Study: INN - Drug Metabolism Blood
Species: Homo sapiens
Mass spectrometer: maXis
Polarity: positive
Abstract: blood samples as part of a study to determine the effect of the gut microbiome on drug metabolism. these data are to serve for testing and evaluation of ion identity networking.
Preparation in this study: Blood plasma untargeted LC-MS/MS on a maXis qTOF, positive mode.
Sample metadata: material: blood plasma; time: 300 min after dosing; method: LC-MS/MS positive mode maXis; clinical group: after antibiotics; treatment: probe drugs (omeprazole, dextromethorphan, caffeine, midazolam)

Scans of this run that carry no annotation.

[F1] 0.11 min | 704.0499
mz_values = { 644.009, 645.010, 602.036, 311.956, 460.978, 500.837, 430.840, 556.753, 665.951, 249.987, 645.864, 598.774, 646.020, 685.963, 663.966, 340.927, 644.955, 389.846 };
intensity_values = { 100, 18, 6, 5, 5, 4, 3, 3, 3, 3, 3, 3, 3, 3, 3, 2, 2, 2 };

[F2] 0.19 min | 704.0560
mz_values = { 644.011, 645.011, 602.021, 685.966, 559.447, 370.023, 622.018, 643.920, 546.325, 582.025, 687.993, 562.010, 603.027 };
intensity_values = { 100, 12, 4, 2, 1, 1, 1, 1, 1, 1, 1, 1, 1 };

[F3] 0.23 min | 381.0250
mz_values = { 203.052, 381.026, 80.947, 191.040, 82.945, 196.865, 198.863, 204.054, 164.928, 221.061, 138.907, 269.045, 120.004, 255.028, 219.079, 283.031, 323.017, 324.188, 321.010, 199.988, 205.057, 256.818, 310.747, 90.975, 200.866, 234.893, 214.895, 203.008 };
intensity_values = { 100, 67, 23, 16, 14, 12, 12, 10, 9, 8, 7, 7, 7, 6, 6, 6, 6, 5, 5, 5, 5, 5, 5, 4, 4, 4, 4, 4 };

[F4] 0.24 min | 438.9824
mz_values = { 403.006, 404.014, 381.012, 80.948, 256.821, 258.818, 260.821, 382.024, 405.016, 397.986, 206.893, 323.022, 397.017, 199.988, 164.929, 340.984, 272.848, 255.028, 196.867, 222.886, 276.885, 191.036, 257.949, 360.998, 254.822, 211.982, 306.913, 134.016 };
intensity_values = { 100, 18, 17, 14, 10, 6, 6, 5, 5, 5, 4, 4, 4, 4, 4, 4, 3, 3, 3, 3, 3, 3, 3, 3, 3, 3, 2, 2 };

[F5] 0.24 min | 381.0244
mz_values = { 203.052, 381.023, 80.947, 164.932, 199.991, 353.026, 207.012, 264.855, 204.060, 173.026, 198.858, 138.907, 200.862, 196.862, 323.021, 228.023, 208.889, 161.853, 321.013, 148.979, 255.032, 82.944, 211.985, 346.923, 224.906, 318.994, 156.917, 226.969 };
intensity_values = { 100, 73, 19, 11, 7, 7, 7, 6, 6, 5, 5, 5, 4, 4, 4, 4, 4, 4, 4, 3, 3, 3, 3, 3, 3, 3, 3, 3 };

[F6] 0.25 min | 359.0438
mz_values = { 359.043, 269.047, 301.039, 255.030, 204.023, 199.989, 257.050, 287.062, 271.068, 226.007, 316.058, 258.051, 134.015, 315.056, 132.002, 270.058, 178.004, 243.035, 297.044, 206.025, 272.062, 166.999, 243.006, 179.065, 174.047, 164.031, 234.061, 256.033 };
intensity_values = { 100, 22, 10, 7, 4, 3, 3, 2, 2, 2, 2, 2, 2, 2, 1, 1, 1, 1, 1, 1, 1, 1, 1, 1, 1, 1, 1, 1 };

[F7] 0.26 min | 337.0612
mz_values = { 337.062, 204.024, 203.076, 279.056, 138.052, 247.067, 233.049, 178.008, 235.066, 221.087, 160.035, 132.002, 146.016, 175.049, 204.081, 221.047, 205.027, 280.057, 173.136, 164.026, 217.055, 189.063, 134.020, 293.070, 217.125, 275.070, 156.031, 249.081 };
intensity_values = { 100, 13, 7, 6, 3, 3, 3, 2, 2, 2, 2, 2, 1, 1, 1, 1, 1, 1, 1, 1, 1, 1, 1, 1, 1, 1, 1, 1 };

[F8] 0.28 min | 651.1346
mz_values = { 315.080, 359.043, 651.133, 316.083, 360.049, 269.050, 403.002, 203.057, 337.056, 375.011, 315.018, 301.036, 361.050, 381.018, 438.994, 317.092, 408.455, 219.027, 312.998, 253.012, 472.990, 199.988, 580.088, 353.027, 134.099 };
intensity_values = { 100, 69, 32, 11, 9, 4, 4, 3, 3, 2, 2, 2, 2, 2, 2, 2, 2, 1, 1, 1, 1, 1, 1, 1, 1 };

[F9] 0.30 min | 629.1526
mz_values = { 337.061, 315.081, 338.062, 629.150, 279.056, 316.083, 339.067, 204.025, 217.055, 403.006, 203.076, 412.965, 353.027, 203.052 };
intensity_values = { 100, 16, 14, 9, 2, 2, 2, 2, 1, 1, 1, 1, 1, 1 };

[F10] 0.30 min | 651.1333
mz_values = { 315.079, 359.043, 651.132, 316.082, 403.002, 360.044, 438.985, 269.048, 337.061, 375.006, 317.081, 361.037, 381.029, 576.897, 460.981, 358.205, 315.028, 518.936, 382.019, 649.133, 135.001, 359.157, 338.138 };
intensity_values = { 100, 59, 28, 8, 7, 6, 3, 3, 2, 2, 2, 2, 2, 2, 2, 1, 1, 1, 1, 1, 1, 1, 1 };

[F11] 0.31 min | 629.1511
mz_values = { 337.061, 338.065, 315.079, 629.152, 316.086, 339.060, 204.024, 279.056, 203.077, 247.063 };
intensity_values = { 100, 14, 14, 8, 2, 2, 2, 1, 1, 1 };

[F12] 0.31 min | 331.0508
mz_values = { 331.052, 305.063, 287.053, 243.061, 269.043, 207.043, 165.044, 197.025, 225.053, 211.071, 181.066, 203.055, 151.044, 155.031, 200.020, 244.071, 261.076, 179.092, 273.897, 180.017, 306.068, 232.036, 173.060, 227.036, 263.039, 123.094, 162.045, 165.024 };
intensity_values = { 100, 15, 14, 12, 10, 9, 5, 5, 5, 5, 4, 4, 4, 4, 4, 4, 4, 3, 3, 3, 3, 3, 3, 3, 3, 3, 3, 3 };

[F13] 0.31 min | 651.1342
mz_values = { 315.079, 359.045, 651.131, 316.084, 360.050, 269.048, 337.062, 203.052, 361.047, 317.087, 315.031, 301.034, 438.990, 293.105, 355.035, 403.009, 223.088, 375.017, 287.051, 197.048, 353.050, 315.789, 356.038, 206.031, 341.027 };
intensity_values = { 100, 63, 34, 10, 10, 7, 5, 4, 4, 3, 3, 2, 2, 1, 1, 1, 1, 1, 1, 1, 1, 1, 1, 1, 1 };

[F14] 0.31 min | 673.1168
mz_values = { 673.115, 337.061, 315.078, 381.024, 316.088, 359.041, 382.018, 454.952, 323.021, 331.050, 338.071, 375.013, 293.100, 561.039, 203.078, 315.040, 205.020, 403.006, 203.045, 460.977, 418.978, 253.011, 495.999, 652.084, 219.025, 331.115, 340.971, 430.930 };
intensity_values = { 100, 73, 56, 38, 11, 9, 8, 7, 6, 6, 5, 5, 4, 4, 4, 4, 3, 3, 3, 3, 3, 3, 3, 3, 3, 2, 2, 2 };

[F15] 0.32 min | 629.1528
mz_values = { 337.062, 338.064, 315.081, 629.152, 204.023, 339.062, 316.077, 279.059 };
intensity_values = { 100, 13, 11, 11, 2, 2, 1, 1 };

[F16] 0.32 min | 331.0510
mz_values = { 331.053, 287.054, 243.064, 225.055, 207.043, 269.042, 288.153, 268.015, 261.082, 287.151, 171.017, 241.002, 143.029, 270.961, 168.107, 237.031, 249.030, 136.999, 264.005, 213.050, 216.052, 251.034, 306.070, 184.045, 288.984, 154.013, 169.093, 248.053 };
intensity_values = { 100, 21, 18, 9, 9, 9, 5, 5, 5, 5, 4, 4, 4, 4, 4, 4, 4, 4, 4, 3, 3, 3, 3, 3, 3, 3, 3, 3 };

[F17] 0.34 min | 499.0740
mz_values = { 331.043, 349.058, 164.921, 333.045, 288.053, 304.034, 332.050, 183.045, 405.106, 204.091, 269.047, 330.085, 251.034, 162.049, 499.070, 367.990, 325.005, 370.986, 243.076, 289.055, 211.938, 309.970, 373.080, 460.972, 200.002, 287.046, 389.977, 337.069 };
intensity_values = { 100, 34, 20, 18, 16, 16, 14, 14, 13, 12, 12, 12, 11, 11, 11, 10, 9, 9, 9, 9, 8, 8, 8, 8, 8, 8, 8, 7 };

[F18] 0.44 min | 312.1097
mz_values = { 133.029, 192.066, 312.110, 132.108, 150.061, 248.081, 297.019, 146.061, 127.040, 164.069, 118.051, 161.070, 258.012, 276.090, 277.103, 293.101, 226.011, 189.018, 252.891, 184.079, 232.985, 282.059, 257.067, 264.114, 182.041, 85.026 };
intensity_values = { 100, 79, 71, 49, 42, 35, 34, 32, 30, 29, 28, 26, 26, 26, 25, 25, 23, 22, 22, 21, 21, 21, 20, 19, 18, 17 };

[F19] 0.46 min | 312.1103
mz_values = { 132.103, 228.066, 156.930, 150.056, 138.057, 223.014, 276.097, 180.914, 231.098, 265.033, 257.080, 202.066, 222.956, 177.007, 289.079, 77.005, 271.065, 144.973, 149.059, 227.116, 192.075, 194.998, 184.060, 291.822 };
intensity_values = { 100, 63, 47, 43, 40, 40, 39, 37, 37, 35, 34, 33, 32, 30, 30, 29, 29, 27, 27, 27, 23, 22, 20, 17 };

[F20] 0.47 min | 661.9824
mz_values = { 659.982, 315.082, 622.028, 661.980, 532.913, 540.030, 317.074, 203.054, 374.988, 496.954, 316.078, 512.840, 455.949, 540.001, 204.978, 369.996, 403.011, 563.014, 250.800, 205.241, 359.053, 470.939, 602.810 };
intensity_values = { 100, 28, 23, 12, 11, 10, 10, 9, 9, 7, 7, 7, 7, 6, 6, 6, 6, 6, 5, 5, 4, 4, 4 };

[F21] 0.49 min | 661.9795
mz_values = { 659.985, 622.024, 315.080, 203.051, 661.970, 143.028, 368.938, 484.950, 403.018, 632.878, 618.882, 373.761, 375.024, 405.002, 323.015, 449.164, 659.696, 623.077, 626.276, 474.037, 660.065, 541.158 };
intensity_values = { 100, 39, 36, 13, 13, 12, 12, 10, 9, 9, 8, 8, 8, 8, 8, 7, 7, 6, 6, 5, 5, 5 };

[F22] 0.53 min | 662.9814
mz_values = { 659.986, 622.032, 315.077, 629.020, 661.081, 467.880, 116.887, 458.054, 257.047, 299.022, 587.018, 203.050, 463.167, 460.976, 217.947, 236.032, 620.904, 409.974, 660.968, 394.961, 503.037, 508.995 };
intensity_values = { 100, 41, 16, 14, 12, 12, 10, 9, 9, 9, 9, 9, 9, 7, 7, 7, 7, 6, 6, 6, 5, 5 };

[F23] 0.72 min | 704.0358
mz_values = { 644.014, 645.012, 644.097, 80.947, 338.868, 643.908, 605.021, 493.007, 644.624, 655.833, 519.034, 548.911, 620.682, 548.424, 647.750, 523.926, 602.025, 646.011, 644.396, 643.725, 646.373 };
intensity_values = { 100, 13, 8, 6, 6, 5, 4, 4, 4, 4, 4, 4, 4, 3, 3, 3, 3, 3, 3, 3, 3 };

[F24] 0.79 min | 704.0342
mz_values = { 644.013, 645.015, 648.328, 643.944, 510.791, 360.865, 301.155, 643.923, 356.848, 531.912, 647.955, 457.026, 566.824, 344.859, 518.014, 524.948, 284.018, 548.928, 646.021, 370.845, 390.902, 503.778, 702.117, 569.784, 643.319, 601.020, 625.134, 657.856 };
intensity_values = { 100, 15, 4, 4, 4, 4, 4, 4, 3, 3, 3, 3, 3, 3, 3, 3, 3, 3, 3, 2, 2, 2, 2, 2, 2, 2, 2, 2 };

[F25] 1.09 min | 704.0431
mz_values = { 644.012, 645.017, 84.082, 646.013, 575.965, 359.042, 644.076, 614.993, 588.918, 640.984, 574.860, 226.947, 648.132, 598.927, 601.995, 472.996, 436.722, 685.985, 358.850, 475.973, 608.406, 577.810, 630.890 };
intensity_values = { 100, 20, 6, 5, 5, 4, 4, 4, 4, 3, 3, 2, 2, 2, 2, 2, 2, 2, 2, 2, 2, 2, 2 };

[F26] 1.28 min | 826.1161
mz_values = { 622.028, 205.096, 623.035, 206.098, 203.048, 540.004, 413.984, 690.842, 805.842, 694.796, 624.027, 645.019, 446.891, 643.988, 558.009, 287.970, 632.908 };
intensity_values = { 100, 37, 18, 9, 8, 6, 6, 5, 5, 5, 4, 4, 4, 4, 3, 3, 3 };

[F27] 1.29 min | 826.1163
mz_values = { 622.030, 205.096, 623.032, 188.069, 644.005, 539.999, 624.036, 393.976, 249.051, 603.015, 206.107, 373.971, 514.215, 525.008, 455.993, 146.060, 359.952, 645.371, 560.009, 621.537, 484.854, 457.017, 653.121, 572.742, 415.948, 621.898, 622.608, 508.077 };
intensity_values = { 100, 28, 21, 14, 10, 8, 6, 6, 6, 5, 5, 5, 5, 5, 4, 4, 4, 4, 4, 4, 4, 3, 3, 3, 3, 3, 3, 3 };

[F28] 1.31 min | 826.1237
mz_values = { 622.032, 205.097, 188.068, 623.039, 206.099, 644.016, 622.106, 331.963, 353.349, 403.490, 621.960, 686.013, 127.053, 144.082, 639.030, 684.984, 744.739, 646.015, 249.059, 433.992, 589.077, 443.919, 564.123, 137.095, 146.062, 645.027, 643.946, 558.034 };
intensity_values = { 100, 32, 24, 15, 7, 6, 6, 5, 4, 4, 4, 3, 3, 3, 3, 3, 3, 3, 3, 3, 3, 2, 2, 2, 2, 2, 2, 2 };

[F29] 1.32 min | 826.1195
mz_values = { 622.028, 188.069, 623.039, 205.095, 644.017, 621.944, 189.073, 206.096, 722.083, 625.040, 249.058, 700.439, 203.053, 534.677, 227.078, 622.984, 623.483, 455.978, 416.959, 306.932, 558.034, 578.888, 624.030, 730.922, 290.922, 333.948, 289.946, 787.567 };
intensity_values = { 100, 16, 10, 9, 8, 7, 5, 5, 5, 5, 4, 3, 3, 3, 3, 3, 3, 3, 3, 2, 2, 2, 2, 2, 2, 2, 2, 2 };

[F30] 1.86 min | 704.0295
mz_values = { 644.011, 645.013, 646.006, 602.013, 182.863, 262.956, 644.825, 546.766, 487.017, 662.687, 440.849, 620.842, 478.934, 517.864, 582.006, 390.015, 508.806, 548.783, 667.893, 453.218, 659.948, 643.769, 645.430, 598.900 };
intensity_values = { 100, 11, 7, 6, 6, 4, 4, 4, 3, 3, 3, 3, 3, 3, 3, 3, 3, 3, 3, 2, 2, 2, 2, 2 };

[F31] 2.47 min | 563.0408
mz_values = { 293.013, 294.012, 295.008, 314.999, 290.953, 473.007, 542.927, 378.948, 311.035, 316.008, 518.934, 339.943, 438.916, 519.955, 396.882, 202.909, 424.203, 288.088, 534.092, 472.942 };
intensity_values = { 100, 13, 12, 10, 7, 6, 6, 6, 6, 5, 5, 5, 5, 5, 4, 4, 4, 4, 4, 3 };

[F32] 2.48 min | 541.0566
mz_values = { 271.032, 156.011, 273.027, 116.029, 272.035, 312.968, 539.281, 474.230, 481.050, 193.080, 157.108, 441.932, 446.916, 442.906, 462.028, 350.958, 478.948, 466.028, 276.970, 332.972, 108.045, 498.952, 308.972, 404.980, 478.916, 531.787 };
intensity_values = { 100, 24, 10, 8, 7, 7, 7, 6, 5, 5, 4, 4, 4, 4, 4, 4, 4, 4, 4, 4, 3, 3, 3, 3, 3, 3 };

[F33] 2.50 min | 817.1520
mz_values = { 196.130, 644.011, 643.856, 346.122, 445.994, 561.669, 750.643, 513.700, 660.842, 446.943, 576.971, 711.411, 135.001, 438.845, 629.859, 637.105, 696.444, 211.870, 563.917, 585.081, 668.886, 481.684, 684.801, 800.135, 725.057, 576.555, 660.275, 707.969 };
intensity_values = { 100, 52, 12, 11, 11, 11, 10, 9, 9, 9, 9, 9, 8, 8, 8, 8, 8, 7, 7, 6, 6, 6, 6, 6, 6, 5, 5, 5 };

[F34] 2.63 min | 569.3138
mz_values = { 569.314, 176.861, 101.071, 499.954, 509.266, 436.963, 236.010, 433.870, 226.991, 508.048, 186.999, 505.985, 462.814, 253.143, 506.104, 295.141, 403.925, 564.881, 210.905, 457.245, 433.985, 345.770, 553.017, 220.990, 284.988, 461.289 };
intensity_values = { 100, 8, 7, 7, 7, 6, 6, 6, 5, 5, 5, 5, 5, 5, 5, 4, 4, 4, 4, 4, 4, 4, 3, 3, 3, 3 };

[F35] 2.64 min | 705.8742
mz_values = { 644.011, 645.018, 703.902, 519.789, 520.278, 129.065, 676.329, 613.985, 519.695, 587.014, 442.264, 159.112, 615.015, 632.968, 494.294, 201.124, 491.776, 115.088, 185.095, 319.981, 428.264, 490.807, 83.021, 228.137, 646.031, 168.074, 173.128, 282.193 };
intensity_values = { 100, 19, 13, 10, 8, 7, 6, 6, 6, 6, 6, 5, 5, 5, 5, 5, 5, 4, 4, 4, 4, 4, 4, 4, 4, 4, 4, 4 };

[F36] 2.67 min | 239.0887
mz_values = { 239.088, 133.064, 226.037, 121.064, 179.140, 167.002, 193.090, 219.931 };
intensity_values = { 100, 9, 8, 8, 7, 6, 6, 5 };

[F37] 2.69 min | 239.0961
mz_values = { 179.071, 193.086, 221.078, 165.057, 149.091, 94.073, 203.066, 159.025, 134.065, 179.008, 220.988, 181.074, 124.881 };
intensity_values = { 100, 79, 31, 9, 6, 6, 6, 6, 4, 4, 4, 3, 2 };

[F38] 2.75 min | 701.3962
mz_values = { 644.011, 701.394, 645.015, 263.020, 134.993, 646.023, 649.409, 465.325, 165.021, 492.852, 583.618, 628.990, 188.934, 423.830, 558.993, 581.162, 333.149, 498.757, 502.917, 420.819, 355.201, 629.893, 645.948, 506.907, 637.967, 511.778, 618.985, 355.995 };
intensity_values = { 100, 45, 19, 13, 11, 11, 11, 10, 10, 10, 9, 9, 8, 8, 8, 8, 8, 8, 8, 7, 7, 7, 7, 6, 6, 6, 6, 6 };

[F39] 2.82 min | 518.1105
mz_values = { 324.069, 342.078, 344.074, 326.070, 325.069, 215.037, 244.943, 299.051, 245.984, 343.086, 160.029, 203.038, 457.101, 285.054, 458.076, 224.915, 261.085, 365.024, 112.089, 511.041, 374.956, 327.074, 208.947, 344.045, 296.051, 513.381, 336.042, 240.028 };
intensity_values = { 100, 18, 16, 15, 13, 12, 11, 11, 10, 10, 10, 9, 9, 9, 9, 9, 9, 9, 8, 8, 8, 7, 7, 7, 7, 7, 6, 6 };

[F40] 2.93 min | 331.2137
mz_values = { 331.210, 145.044, 122.061, 196.980, 254.988, 301.123, 297.140, 243.155, 255.110, 229.015, 240.183, 329.149, 178.886, 227.073, 246.917, 312.877, 252.111, 230.108, 238.290, 313.214, 314.980, 187.148, 241.096, 289.803, 306.918, 151.099, 172.101, 315.129 };
intensity_values = { 100, 14, 13, 13, 11, 11, 11, 10, 9, 9, 9, 8, 8, 8, 8, 8, 8, 7, 7, 7, 7, 7, 7, 7, 7, 6, 6, 6 };

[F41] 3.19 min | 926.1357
mz_values = { 926.128, 136.075, 129.102, 922.549, 733.564, 889.059, 906.252, 900.292, 918.490, 173.094, 159.095, 923.042, 924.122, 922.469, 687.373, 905.863, 224.113, 918.249, 373.213, 901.562, 920.909, 920.558 };
intensity_values = { 100, 84, 52, 49, 40, 32, 32, 32, 32, 31, 31, 30, 29, 29, 27, 27, 27, 27, 26, 25, 25, 25 };

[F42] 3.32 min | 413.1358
mz_values = { 142.939, 413.138, 160.951, 144.933, 370.999, 119.084, 331.224, 352.093, 198.134, 411.207, 271.012, 273.702 };
intensity_values = { 100, 16, 11, 9, 7, 7, 6, 5, 5, 5, 4, 3 };

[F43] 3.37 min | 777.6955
mz_values = { 731.683, 777.692, 732.704, 775.305, 774.777, 771.095, 350.971, 650.414, 758.386, 638.694, 671.357, 775.247, 233.125, 129.101, 354.665, 421.166, 655.723, 181.108, 209.101, 755.221, 633.765, 656.331, 98.986, 237.223, 513.965, 274.129, 323.964, 579.817 };
intensity_values = { 100, 93, 24, 24, 21, 20, 20, 18, 16, 16, 15, 15, 15, 14, 14, 14, 14, 13, 13, 13, 12, 12, 12, 12, 12, 12, 12, 12 };

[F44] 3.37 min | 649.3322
mz_values = { 219.134, 156.103, 649.332, 250.941, 394.959, 471.300, 219.108, 591.160, 207.110, 417.096, 370.204, 505.222, 222.976, 646.006, 213.091, 593.229, 266.940, 397.101, 471.402, 206.193, 340.776, 174.876, 472.304, 588.332, 622.045, 173.114, 231.056, 524.881 };
intensity_values = { 100, 17, 15, 13, 13, 11, 11, 11, 11, 11, 11, 11, 10, 10, 10, 10, 9, 9, 9, 9, 9, 8, 8, 8, 8, 8, 8, 8 };

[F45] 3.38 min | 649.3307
mz_values = { 219.133, 649.326, 156.103, 173.127, 605.349, 220.132, 472.208, 253.208, 371.149, 540.001, 584.851, 563.307, 568.159, 209.780, 317.171, 564.884, 644.001, 477.297, 527.006, 307.016, 349.818, 463.126, 607.281, 395.187, 415.210, 562.676, 531.040, 387.166 };
intensity_values = { 100, 28, 23, 13, 12, 11, 10, 10, 9, 8, 8, 7, 7, 7, 7, 7, 7, 7, 7, 6, 6, 6, 6, 6, 6, 6, 6, 6 };

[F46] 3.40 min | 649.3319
mz_values = { 219.134, 156.101, 475.343, 390.174, 423.157, 473.309, 503.227, 149.060, 270.922, 285.067, 348.151, 346.133, 388.219, 177.860, 301.207, 360.889, 607.280, 199.021, 580.992, 140.069, 350.936, 622.024, 263.165, 240.971, 540.003, 331.106, 408.200, 530.794 };
intensity_values = { 100, 13, 10, 9, 8, 8, 8, 8, 7, 7, 7, 6, 6, 6, 6, 6, 6, 6, 6, 6, 6, 6, 5, 5, 5, 5, 5, 5 };

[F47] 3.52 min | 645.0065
mz_values = { 645.009, 480.222, 643.349, 402.946, 222.986, 395.147, 451.279, 466.348, 555.816, 497.121, 598.091, 345.122, 176.896, 474.975, 524.910, 559.217, 587.276, 465.333, 513.133, 502.914, 471.321, 219.133, 481.229, 621.001, 270.130, 413.301, 482.309, 554.996 };
intensity_values = { 100, 43, 40, 36, 33, 33, 33, 33, 33, 31, 30, 28, 27, 27, 27, 27, 27, 26, 26, 24, 23, 22, 22, 22, 20, 20, 20, 20 };

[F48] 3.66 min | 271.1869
mz_values = { 271.187, 106.087, 255.125, 234.189, 255.156, 249.095, 235.024, 173.055 };
intensity_values = { 100, 37, 23, 22, 21, 20, 20, 16 };

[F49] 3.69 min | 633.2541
mz_values = { 633.257, 299.136, 427.149, 190.086, 327.100, 547.447, 424.149, 425.078, 476.180, 590.006, 313.124, 269.124, 365.153, 287.144, 441.047, 289.116, 292.107, 429.112, 206.105, 231.110, 565.288, 172.076, 283.102, 370.148, 556.247, 176.873, 238.125, 281.136 };
intensity_values = { 100, 35, 18, 17, 12, 11, 10, 10, 10, 10, 9, 9, 9, 9, 9, 8, 8, 8, 8, 8, 8, 8, 8, 8, 8, 8, 8, 8 };

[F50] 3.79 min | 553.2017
mz_values = { 553.204, 377.169, 378.167, 507.187, 239.012, 342.885, 511.207, 412.925, 419.172, 499.004, 376.149, 490.884, 505.201, 509.185, 327.084, 220.997, 296.112, 421.417, 452.228, 299.297, 550.240, 331.160, 382.288, 404.175, 534.978, 487.274, 510.194, 244.910 };
intensity_values = { 100, 65, 15, 14, 8, 7, 7, 7, 7, 7, 7, 6, 6, 6, 6, 6, 6, 6, 6, 5, 5, 5, 5, 5, 4, 4, 4, 4 };

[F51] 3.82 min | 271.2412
mz_values = { 271.239, 210.120, 254.252, 209.127, 109.100, 137.133, 159.118, 161.128, 212.118, 225.038, 152.990, 257.000, 119.085, 201.165, 136.117, 203.176, 252.127, 135.112, 164.153, 173.133, 269.228, 202.169, 224.126, 147.118, 129.125, 211.123, 168.945 };
intensity_values = { 100, 29, 24, 17, 16, 15, 15, 14, 12, 10, 10, 9, 9, 9, 8, 8, 8, 8, 8, 8, 7, 7, 7, 6, 5, 5, 4 };
